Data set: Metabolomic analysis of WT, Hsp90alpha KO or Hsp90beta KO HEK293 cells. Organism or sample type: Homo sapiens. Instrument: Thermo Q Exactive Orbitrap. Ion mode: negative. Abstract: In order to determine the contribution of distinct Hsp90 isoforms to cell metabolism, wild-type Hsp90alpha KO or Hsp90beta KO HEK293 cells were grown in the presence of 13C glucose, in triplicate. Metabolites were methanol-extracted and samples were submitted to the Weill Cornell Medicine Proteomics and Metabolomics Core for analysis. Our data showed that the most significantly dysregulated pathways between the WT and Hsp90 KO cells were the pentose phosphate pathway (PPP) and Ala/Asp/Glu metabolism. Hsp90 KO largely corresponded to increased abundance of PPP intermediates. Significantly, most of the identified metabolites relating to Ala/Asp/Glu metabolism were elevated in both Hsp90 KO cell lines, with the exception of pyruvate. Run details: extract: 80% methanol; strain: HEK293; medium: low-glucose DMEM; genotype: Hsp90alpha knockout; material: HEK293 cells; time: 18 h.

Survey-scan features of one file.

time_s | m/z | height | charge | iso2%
725 | 78.956 | 1.3e5 | - | -
725 | 193.015 | 1.2e5 | - | -
725 | 865.134 | 1.0e5 | - | -
725 | 209.948 | 9.7e4 | - | -
725 | 71.014 | 9.5e4 | - | -
725 | 174.022 | 8.5e4 | - | -
725 | 152.518 | 8.1e4 | - | -
725 | 448.088 | 6.7e4 | - | -
725 | 539.081 | 6.6e4 | - | -
725 | 484.074 | 6.4e4 | - | -
725 | 70.235 | 3.4e4 | - | -
726 | 209.950 | 7.6e4 | - | -
726 | 498.077 | 5.3e4 | - | -
726 | 278.055 | 4.7e4 | - | -
727 | 432.042 | 4.3e5 | 1 | -
727 | 154.015 | 2.7e5 | - | -
727 | 260.089 | 2.3e5 | - | -
727 | 443.046 | 1.6e5 | - | -
727 | 80.975 | 7.5e4 | - | -
727 | 327.042 | 7.4e4 | - | -
727 | 91.050 | 6.6e4 | - | -
727 | 503.094 | 6.5e4 | - | -
727 | 125.123 | 6.3e4 | - | -
727 | 141.092 | 5.7e4 | - | -
727 | 473.061 | 5.0e4 | - | -
727 | 80.963 | 4.7e4 | - | -
727 | 307.997 | 3.4e4 | - | -
728 | 613.145 | 3.1e5 | 1 | -
728 | 344.039 | 2.4e5 | - | -
728 | 642.080 | 1.9e5 | - | -
728 | 616.155 | 1.6e5 | 1 | -
728 | 853.128 | 6.4e4 | - | -
728 | 162.056 | 5.6e4 | - | -
729 | 848.112 | 1.8e5 | 1 | -
729 | 383.037 | 1.2e5 | - | -
729 | 618.161 | 9.8e4 | - | -
729 | 157.025 | 6.0e4 | - | -
729 | 159.103 | 5.9e4 | - | -
729 | 508.012 | 5.7e4 | - | -
729 | 152.047 | 5.5e4 | - | -
